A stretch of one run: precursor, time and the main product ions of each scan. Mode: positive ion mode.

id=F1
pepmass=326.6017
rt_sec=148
         m/z    Rel. Int.
-------------------------
      84.018            7
      86.069           34
      87.071            2
      98.028            1
     101.039            2
     115.050            3
     130.008           15
     147.029           22
     148.032            2
     169.080           21
     170.081            3
     183.091            2
     185.106           43
     186.108            4
     191.086            4
     197.066           16
     198.065            2
     211.077            4
     213.092           19
     214.095            2
     226.045            1
     227.031           15
     228.034            2
     244.052          100
     245.054            8
     246.055            1
     282.128            1
     294.090            1
     310.114           15
     311.115            3

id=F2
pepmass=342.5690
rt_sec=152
         m/z    Rel. Int.
-------------------------
      86.064           26
     102.015            3
     112.043           18
     113.027            4
     120.035           14
     127.039           15
     133.008            3
     140.027            5
     142.043           35
     142.065            3
     152.024            2
     154.037            3
     155.022           12
     156.035           22
     157.048            8
     169.044           28
     170.050            2
     172.044            2
     183.079            9
     185.095            6
     186.064           21
     197.028           10
     213.005            9
     213.079            3
     214.048           44
     215.056           12
     216.052            5
     217.052            7
     229.067          100
     230.025           11
     230.070           13
     231.047            2
     243.041           21
     244.046            2
     294.046            2
     311.064           11

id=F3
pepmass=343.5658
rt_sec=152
         m/z    Rel. Int.
-------------------------
      86.061            6
     112.042           12
     113.026            2
     115.041            2
     116.024            1
     120.033            9
     127.036            8
     140.025            2
     142.041           33
     142.065            2
     154.035            2
     155.019            7
     156.032           16
     157.044            6
     169.041           16
     170.044            1
     183.077            6
     185.092            3
     186.061           10
     197.025            7
     213.003            3
     214.045           33
     215.048            4
     216.047            4
     217.047            5
     229.064          100
     230.024            3
     230.066           11
     231.042            2
     231.070            1
     243.036            6
     274.045            1
     283.076            1
     310.074            3
     311.058           10
     312.061            1

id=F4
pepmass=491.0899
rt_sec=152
         m/z    Rel. Int.
-------------------------
      86.062            1
     119.002            2
     120.032            5
     136.021           28
     137.023            2
     183.041            1
     183.076            1
     199.028            2
     217.048            3
     227.013            1
     229.063          100
     230.066           13
     231.069            1
     235.050           10
     236.053            2
     245.030            8
     246.034            1
     263.034            6
     264.038            1
     344.043            6
     374.020            2

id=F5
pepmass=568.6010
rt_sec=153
         m/z    Rel. Int.
-------------------------
      84.046            3
      86.060            4
     115.038            4
     129.048            6
     133.006            3
     183.073            2
     197.047            3
     198.042            6
     212.999            7
     214.066            1
     215.051            1
     226.024           17
     227.027            2
     228.076            2
     230.018          100
     231.020           11
     232.020            1
     242.050            1
     243.036            1
     329.046            3
     339.063            6
     340.062            1
     348.064            1
     440.069            1
     454.096            1
     468.051            5
     469.051            1

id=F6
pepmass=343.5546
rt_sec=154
         m/z    Rel. Int.
-------------------------
      86.059            9
     112.039           12
     113.022            2
     115.036            2
     116.019            5
     120.028            8
     127.031           10
     133.001            1
     140.022            2
     142.036           36
     142.060            3
     154.030            3
     155.014            6
     156.027           20
     157.039            8
     164.011            1
     169.034           14
     183.069            6
     185.084            4
     186.055           13
     197.018            7
     211.051            2
     212.994            2
     213.067            2
     214.038           34
     215.044            4
     216.040            3
     217.040            5
     229.056          100
     230.019            3
     230.059            9
     231.064            2
     243.030            6
     294.026            2
     310.066            2
     311.049            9

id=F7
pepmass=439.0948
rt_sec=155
         m/z    Rel. Int.
-------------------------
      86.057           43
      87.060            2
      98.016            7
     116.018           27
     117.022            2
     125.998            4
     155.085            1
     167.079            1
     183.067           60
     184.070            6
     211.050          100
     212.052           11
     213.059            2
     215.044            2
     229.052           36
     230.055            4
     255.055            2
     296.101            4
     324.083           59
     325.085            8
     326.062           39
     327.064            7
     342.088            1
     439.095           81

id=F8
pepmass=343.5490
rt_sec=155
         m/z    Rel. Int.
-------------------------
      86.057           22
     110.024            3
     112.036           17
     113.020            4
     115.035            3
     116.018           24
     120.025           10
     127.030           11
     132.042            4
     139.037            3
     140.018            4
     142.033           28
     142.058           10
     154.028            4
     155.012           14
     156.024           16
     157.038            9
     169.033           23
     183.031            3
     183.066            4
     185.083            5
     186.051           13
     197.014            6
     198.015            3
     212.993            3
     214.034           34
     215.040            4
     217.035            5
     229.051          100
     230.012            4
     230.055            9
     243.028            6
     278.030            3
     310.062            3
     311.044            6
     312.047            3

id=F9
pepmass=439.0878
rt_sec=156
         m/z    Rel. Int.
-------------------------
      86.056           33
      87.059            2
      98.014            4
     116.016           18
     117.018            1
     125.996            3
     155.083            1
     183.064           47
     184.067            5
     211.046          100
     212.048           10
     213.058            2
     229.049           34
     230.051            3
     255.051            1
     296.096            4
     324.078           57
     325.081           10
     326.056           32
     327.059            5
     342.080            2
     439.088           66

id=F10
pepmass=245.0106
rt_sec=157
         m/z    Rel. Int.
-------------------------
      91.009            1
      98.012           13
      99.014            1
     103.005            2
     105.019            1
     111.972            1
     120.023           54
     121.025            6
     125.011            1
     126.018            2
     130.985            1
     137.002            1
     148.006            1
     152.992            5
     153.999           40
     155.002            3
     157.955            1
     170.014            1
     172.031            5
     189.050            1
     199.026            1
     217.029            9
     218.032            1
     245.011          100

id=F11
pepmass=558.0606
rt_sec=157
         m/z    Rel. Int.
-------------------------
      98.012            2
     125.994            2
     166.006            1
     171.067            4
     195.019            2
     199.048            3
     263.013           30
     264.015            4
     296.055            2
     360.019          100
     361.021           23
     362.022            2

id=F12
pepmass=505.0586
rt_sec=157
         m/z    Rel. Int.
-------------------------
      86.055            7
     101.022            1
     115.031            2
     116.015            1
     118.991            2
     120.022            1
     132.996            1
     136.010           18
     137.012            2
     169.052            2
     183.062            2
     197.034            2
     198.029            2
     212.985            3
     215.036            1
     226.010            5
     229.045          100
     230.003           26
     230.047           11
     231.005            2
     249.040           11
     250.045            2
     277.020            4
     325.032            1
     339.039            2
     468.021            2

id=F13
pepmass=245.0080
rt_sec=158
         m/z    Rel. Int.
-------------------------
      91.009            1
      97.978            1
      98.011           19
      98.034            1
      99.010            2
     103.002            3
     104.995            2
     105.017            1
     105.994            1
     111.969            1
     118.004            1
     119.014            1
     119.917            1
     120.022           64
     121.024            7
     122.026            2
     125.010            1
     130.982            3
     134.013            1
     137.002            2
     145.049            1
     147.996            1
     151.873            1
     152.991            6
     153.967            1
     153.998           54
     155.002            3
     172.026            7
     173.025            1
     189.049            3
     197.035            2
     200.009            1
     217.026            9
     218.028            2
     236.005            1
     245.008          100

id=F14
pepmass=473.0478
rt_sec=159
         m/z    Rel. Int.
-------------------------
      86.054            1
     120.023            6
     183.062            2
     217.029           16
     218.031            2
     229.044          100
     230.047           12
     231.051            1
     245.010           11
     246.015            2
     263.013            1
     376.043            7
     377.042            1
     473.047            7

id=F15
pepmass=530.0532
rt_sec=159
         m/z    Rel. Int.
-------------------------
     120.025            7
     127.028           25
     128.031            2
     155.010           23
     156.012            2
     183.065            1
     217.034            2
     229.049          100
     230.052           12
     245.015            1
     256.026            1
     274.029            3
     284.007            3
     302.011           11
     303.013            2
     371.036            1
     376.050            7
     377.053            2
     399.019            4
     512.051            1
     530.053           15

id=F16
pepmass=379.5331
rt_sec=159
         m/z    Rel. Int.
-------------------------
      84.005           19
      86.057            7
     102.007           49
     118.031          100
     120.025           36
     141.038           13
     143.052           56
     144.055            6
     169.019           14
     169.056            7
     171.034           41
     172.037            5
     183.028           17
     185.078            5
     194.033            8
     199.017           21
     217.034           76
     218.035            9
     226.998           51
     228.000            7
     229.013           25
     229.049            6
     230.018            4
     244.017            6
     245.016           84
     246.017            8
     247.019           10
     268.042           45
     269.045            8
     273.034            7
     316.021           10
     326.021           14
     342.023            7
     344.024           69
     345.026           13
     373.998            7

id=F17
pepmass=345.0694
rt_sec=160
         m/z    Rel. Int.
-------------------------
      86.058           19
      95.020            2
     110.022          100
     111.026            5
     114.043            3
     115.035            2
     116.019           46
     120.028            2
     128.050            5
     129.993            2
     138.005            8
     147.011            3
     165.989           11
     176.007            3
     178.055           27
     179.058            7
     183.070            7
     206.043            2
     211.048            4
     217.056            5
     223.057           46
     224.061            5
     227.004            4
     227.069            5
     229.055           53
     230.056           11
     233.037            2
     234.022            6
     244.023            3
     251.001            2
     251.039           69
     252.041            6
     255.059            6
     261.020            3
     319.068            4
     324.087            7

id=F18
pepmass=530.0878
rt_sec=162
         m/z    Rel. Int.
-------------------------
      86.062            2
     120.033            7
     127.036           28
     128.038            2
     155.020           26
     156.023            2
     183.076            1
     217.047            1
     229.064          100
     230.067           11
     245.030            1
     256.042            1
     274.045            3
     284.027            4
     302.030           11
     303.031            2
     371.063            1
     376.074            7
     377.078            2
     399.045            4
     512.085            1
     530.088           15

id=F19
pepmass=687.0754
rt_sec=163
         m/z    Rel. Int.
-------------------------
      86.064           11
     110.030            4
     116.026            5
     120.036           16
     128.036            4
     157.040            7
     167.019           17
     171.012            8
     183.080           11
     185.023           13
     189.016            8
     190.025            5
     207.035            8
     212.024           13
     217.001           22
     217.054            5
     218.010           27
     229.068          100
     230.027            5
     230.071           11
     235.022            4
     288.011           12
     309.029           10
     314.031            5
     331.051           17
     332.052            6
     343.067            6
     359.041            7
     440.086           25
     441.084            7
     534.018            8
     535.066            5
     569.097            6
     678.565            4
     684.116           26
     685.111           49

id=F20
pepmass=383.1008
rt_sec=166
         m/z    Rel. Int.
-------------------------
      84.019            5
      84.057            3
      86.069           24
     107.023            5
     109.043            3
     110.037           11
     116.035          100
     119.024           13
     120.019            5
     123.040            4
     132.040            4
     132.061            9
     134.030           16
     135.012            4
     136.038            5
     156.026            3
     164.024            5
     178.009            4
     182.038            4
     185.112            5
     186.998            3
     213.088            3
     215.072            4
     229.085            6
     244.055            8
     255.079           23
     256.083            3
     275.065            9
     283.063            4
     299.057           26
     300.060            5
     323.123            9
     338.069            3
     368.126            7
     376.079            4
     381.087            8

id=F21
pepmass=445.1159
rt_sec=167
         m/z    Rel. Int.
-------------------------
      86.071            8
      91.029            3
     116.036            7
     119.015            5
     120.046           15
     127.050            9
     132.064            2
     136.036          100
     137.039            9
     155.037           19
     183.096            3
     217.071           30
     218.074            4
     229.046            2
     229.089           59
     230.093            6
     235.076           55
     236.079            7
     245.057           22
     246.060            2
     252.064            3
     254.075            2
     263.064           17
     264.069            2
     286.095           16
     302.062            4
     337.124            3
     342.077            2
     360.093            4
     371.101            3
     383.119           52
     384.121           12
     385.125            2
     399.087           30
     400.091            7
     417.095            3

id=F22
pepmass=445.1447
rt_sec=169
         m/z    Rel. Int.
-------------------------
      86.077            9
     110.046            2
     116.044            5
     119.021            4
     120.054           10
     127.058            9
     132.073            2
     136.045          100
     137.047           10
     148.044            2
     155.047           18
     156.050            2
     183.110            2
     217.085           27
     218.087            3
     229.104           64
     230.108            8
     235.091           58
     236.094            9
     240.119            2
     245.073           21
     246.079            3
     252.081            2
     254.099            2
     263.081           19
     264.085            3
     286.112           12
     287.112            2
     302.082            3
     337.149            3
     360.111            3
     371.125            3
     383.143           56
     384.148           12
     399.113           28
     400.118            7

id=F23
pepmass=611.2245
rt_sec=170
         m/z    Rel. Int.
-------------------------
      84.027            6
      86.079           13
     101.051            7
     116.047            4
     120.057           10
     126.029            4
     169.099           25
     181.063            3
     183.112            2
     195.073            6
     197.089           25
     209.051            4
     217.089           11
     227.058            3
     229.108            8
     230.066            5
     242.102            3
     245.064          100
     246.068           12
     259.101            4
     287.091            4
     295.131            5
     296.139           17
     342.112            9
     355.089            5
     367.195            3
     368.652            3
     395.186           11
     425.182            5
     425.682            3
     427.183            3
     455.176            6
     472.198            3
     492.219            3
     583.207           13
     584.212            5

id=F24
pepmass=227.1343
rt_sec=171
         m/z    Rel. Int.
-------------------------
      84.022            1
      85.017            3
      86.080           47
      87.083            8
      90.068            1
      98.079            4
     107.030            2
     112.090            1
     114.033            1
     114.070            7
     123.061            2
     125.014            2
     125.049            2
     143.968            2
     152.097            2
     154.045            1
     154.088            1
     154.132           10
     155.134            2
     157.109            1
     171.086            1
     181.065            2
     182.087            4
     182.121           17
     183.055            1
     183.120            4
     199.145           19
     200.156            1
     209.092            1
     211.061            2
     224.133            2
     225.120            1
     227.134          100

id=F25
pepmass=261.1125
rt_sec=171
         m/z    Rel. Int.
-------------------------
      82.050            1
      86.081           29
      91.023            1
      91.037            4
     103.033            4
     104.039            3
     105.054            4
     107.028            1
     111.034            1
     112.985            1
     113.013            6
     114.021            6
     114.070            4
     117.048            2
     120.058          100
     120.097            1
     121.064            8
     126.059            1
     129.043            1
     130.039            1
     131.022            1
     132.058            2
     136.051            3
     147.081            1
     148.048            1
     149.057            1
     170.071            2
     172.976            1
     188.109           14
     189.111            1
     216.099            9
     231.098            1
     232.877            1
     233.123           23
     234.131            2
     261.114           90

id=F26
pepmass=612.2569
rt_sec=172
         m/z    Rel. Int.
-------------------------
      86.082           16
     101.054            9
     118.068           10
     120.062           17
     169.107           15
     171.122           30
     174.038           57
     175.041            6
     195.081            8
     197.097           17
     199.078           13
     199.112           55
     200.116            8
     217.099           17
     227.067           25
     229.083            6
     229.119            7
     230.079            5
     245.075          100
     246.077           10
     247.088            6
     259.114           29
     260.116            5
     287.105           75
     288.109           14
     296.148           14
     298.166           19
     342.128           18
     344.127           69
     345.130           10
     395.202           11
     427.203            6
     455.192           14
     456.196            6
     583.232           37
     584.234           14

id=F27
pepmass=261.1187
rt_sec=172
         m/z    Rel. Int.
-------------------------
      86.083           21
      87.085            3
      91.040            4
     103.037            7
     105.052            5
     107.029            2
     113.017            4
     113.056            1
     114.068            5
     115.096            1
     119.029            1
     119.051            3
     120.031            4
     120.061          100
     121.066            7
     122.077            1
     127.013            2
     131.052            2
     132.061            3
     143.051            2
     162.043            1
     170.079            1
     171.093            1
     173.101            1
     177.090            1
     180.069            2
     183.089            1
     188.116           19
     196.045            1
     198.080            1
     216.110            9
     217.073            1
     217.110            3
     233.127           12
     234.127            2
     261.118           67

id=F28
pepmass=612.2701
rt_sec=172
         m/z    Rel. Int.
-------------------------
      86.084           15
     101.057            6
     118.070           13
     120.064           15
     126.038            5
     169.111           12
     171.126           26
     174.042           88
     175.044            8
     195.086            8
     197.101           11
     199.082           13
     199.117           60
     200.120            7
     217.104           13
     227.071           21
     229.087            5
     229.123            8
     230.082           10
     245.081           63
     246.083            8
     259.120           36
     260.123            7
     287.111          100
     288.116           16
     296.155            8
     298.172           16
     326.128            5
     342.134           16
     344.134           65
     345.137           11
     395.211            7
     427.210            5
     455.203           12
     583.243           29
     584.247           10

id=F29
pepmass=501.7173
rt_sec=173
         m/z    Rel. Int.
-------------------------
      86.084           45
     116.057            8
     119.033            5
     120.063           14
     127.068           15
     136.056           50
     137.060            7
     155.060           20
     171.130            5
     183.124           11
     185.139           56
     186.141            6
     188.120            4
     213.130           39
     214.132            5
     217.103           29
     229.123          100
     230.125            9
     244.097            4
     245.095           21
     246.097            5
     261.090           12
     286.137           19
     302.107            5
     310.167            5
     337.182            5
     342.139            5
     376.168            9
     377.178            4
     383.176           54
     384.181            8
     399.147           27
     400.154            5
     408.139            5
     457.218            4
     473.208            6

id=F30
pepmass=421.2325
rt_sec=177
         m/z    Rel. Int.
-------------------------
      86.095            1
      96.064            1
     108.076            2
     109.073            1
     116.066            2
     120.078            1
     121.071            1
     124.107            1
     132.074            2
     134.067            1
     135.088            2
     136.098            2
     138.074            1
     140.076            1
     147.062            1
     151.078            1
     151.118           69
     152.121           10
     166.089            1
     169.130            2
     179.112           14
     180.122            2
     183.145            1
     184.069            2
     186.074            2
     195.105            1
     207.107          100
     208.106            8
     209.110            1
     215.132           64
     216.136            6
     217.135            2
     229.084            1
     229.149            3
     281.094            1
     304.159            1

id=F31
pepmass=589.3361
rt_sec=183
         m/z    Rel. Int.
-------------------------
      86.096            7
      98.060            3
     116.069            4
     120.081            6
     126.050            3
     133.039            3
     134.025            4
     151.050           26
     152.035           13
     156.083            5
     163.051           17
     176.106            5
     177.105            4
     184.076           33
     185.079            6
     200.137            3
     215.141            6
     219.113           25
     220.115            4
     227.106            3
     229.156           35
     230.159            4
     236.140           47
     237.124            6
     237.153            4
     245.114           10
     264.134           34
     265.138            3
     319.145           12
     320.154            3
     326.207          100
     327.211           23
     328.219            4
     347.141           11
     348.149            3
     361.190            3

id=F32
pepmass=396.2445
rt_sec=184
         m/z    Rel. Int.
-------------------------
      86.094           10
      87.100           13
     110.072            8
     116.073           21
     126.091           27
     127.057           11
     130.067           11
     145.079           10
     154.086           35
     154.124           14
     155.084            9
     169.077            8
     169.135           10
     185.107           62
     194.119           33
     195.087           26
     212.117           86
     213.122           23
     219.069           10
     222.091           10
     223.084           18
     223.145           41
     229.155          100
     230.158           11
     233.143           10
     235.104           12
     236.138            9
     251.139           15
     268.173           12
     269.149            9
     279.137           25
     280.177           12
     336.174            8
     350.211           10
     353.197           51
     354.209            8

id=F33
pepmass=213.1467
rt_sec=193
         m/z    Rel. Int.
-------------------------
      84.079            1
      84.960            3
      86.095            1
      86.966            2
      87.016            1
      87.099            1
      88.099            1
      99.049            1
     115.081            1
     119.048            1
     125.989            1
     136.006            2
     138.992            1
     143.993            1
     150.049            1
     166.065            1
     169.098            1
     169.158            2
     170.950            2
     183.158            1
     184.152            1
     185.156            1
     186.123            2
     187.119            1
     190.077            1
     194.154            1
     200.070            2
     203.032            2
     210.061            2
     213.147          100

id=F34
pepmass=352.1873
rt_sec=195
         m/z    Rel. Int.
-------------------------
      84.041            3
      86.099            2
     116.070            4
     123.054           13
     123.109            3
     132.092            2
     135.097            2
     137.109            6
     139.083            2
     142.069            3
     149.070            2
     150.079            2
     150.094            2
     152.062            3
     161.108            4
     166.123            2
     179.119           63
     180.124            8
     183.112            3
     191.117            2
     193.133            2
     194.070            2
     194.118            7
     195.122            3
     203.161            3
     207.115            4
     225.121            2
     235.108          100
     236.112            8
     239.107            2
     264.143            2
     303.024            2
     304.195            2
     307.199            3
     330.106            2
     352.187           52

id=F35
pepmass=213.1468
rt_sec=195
         m/z    Rel. Int.
-------------------------
      81.075            7
      83.061            7
      86.096           14
     111.060            7
     133.082            4
     137.132            4
     141.022            6
     146.035            5
     153.064            6
     154.074            6
     155.071            4
     162.006            5
     162.039            6
     166.030            4
     171.081            5
     171.101            9
     172.079            7
     204.034            4
     211.152            7
     213.147          100

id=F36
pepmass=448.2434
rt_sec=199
         m/z    Rel. Int.
-------------------------
      86.094            9
     120.080          100
     121.085           11
     128.062            5
     139.019            4
     153.074            6
     156.084            9
     156.103            6
     168.081            8
     169.078            8
     170.062            5
     170.093           10
     172.113           11
     182.086            6
     188.072           12
     196.069            5
     202.147            4
     206.121           10
     207.109            6
     215.085            4
     216.103           14
     217.085            5
     229.156            5
     255.113            8
     263.107            5
     263.146            7
     265.156           12
     266.161            6
     289.148            4
     331.142            6
     332.095            5
     400.213            5
     402.181            8
     420.194           24
     421.196           10
     446.190            7

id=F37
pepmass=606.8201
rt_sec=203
         m/z    Rel. Int.
-------------------------
      86.096           13
     101.069            8
     120.081            9
     133.057            5
     136.076           45
     154.121           21
     183.149            6
     195.115            4
     199.109            5
     213.086            9
     217.129            5
     227.101           11
     230.114          100
     231.120           14
     240.169            6
     244.128            5
     245.126           12
     252.140            7
     281.189           10
     314.202            5
     337.227           24
     342.186            5
     344.181           29
     345.185            8
     365.221           31
     375.190            5
     399.200            7
     455.260           10
     472.245           12
     474.266            5
     583.323           17
     584.325            8
     594.319           11
     595.333            5
     604.294            5
     605.299            4

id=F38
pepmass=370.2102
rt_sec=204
         m/z    Rel. Int.
-------------------------
      86.096           19
     116.057            3
     118.085            4
     145.042            5
     156.079            3
     160.051           10
     165.125            3
     167.099            4
     175.161            4
     178.060           59
     179.041            4
     183.149           16
     186.100            8
     188.042           10
     196.079            4
     205.077            5
     206.057           35
     207.062            9
     211.144           14
     217.074            3
     229.155           96
     230.153            8
     255.120            5
     265.148            4
     273.134          100
     274.139           24
     276.973            3
     277.979            3
     301.091            3
     301.131           86
     302.133           14
     308.194            9
     316.809            4
     324.142            3
     327.047            5
     348.107            5

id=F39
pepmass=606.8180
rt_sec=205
         m/z    Rel. Int.
-------------------------
      86.097            9
     120.080            7
     130.071            6
     131.092            5
     136.077           56
     137.080            8
     154.125           19
     164.109            5
     183.149           15
     184.154            7
     209.167            5
     217.092            6
     223.144            8
     227.104           10
     230.115          100
     231.116           13
     240.168            8
     244.130            7
     245.120           11
     253.202            5
     281.179            6
     314.184            6
     326.203            6
     337.220           14
     342.178            5
     344.180           25
     345.188            9
     360.188           10
     365.219           16
     375.190            5
     472.242           12
     583.331           14
     584.326            6
     594.331            5
     604.312            9
     605.293            6

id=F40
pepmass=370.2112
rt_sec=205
         m/z    Rel. Int.
-------------------------
      86.097           28
     118.045            2
     127.087            3
     132.056            5
     132.104            4
     148.117            2
     160.049           11
     162.061            2
     178.060           48
     179.065            8
     183.046            2
     183.149           16
     184.158            5
     188.042            4
     189.050            2
     191.072            2
     205.073            3
     206.057           35
     207.060            5
     211.147           10
     212.145            2
     217.074            6
     229.154           88
     230.156            6
     231.037            2
     241.155            3
     242.138            4
     255.127            3
     259.140            2
     260.188            2
     273.045            2
     273.136          100
     274.138           22
     301.130           80
     302.095            3
     302.132           12

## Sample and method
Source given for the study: Escherichia coli
Mass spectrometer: maXis 4G
Medium: tryptic soy broth
Material: culture supernatant
Extract: solid-phase extraction, methanol eluate
Data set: AMG Bloom Attack
Tags: bacteria, cultures, bloom
Accession: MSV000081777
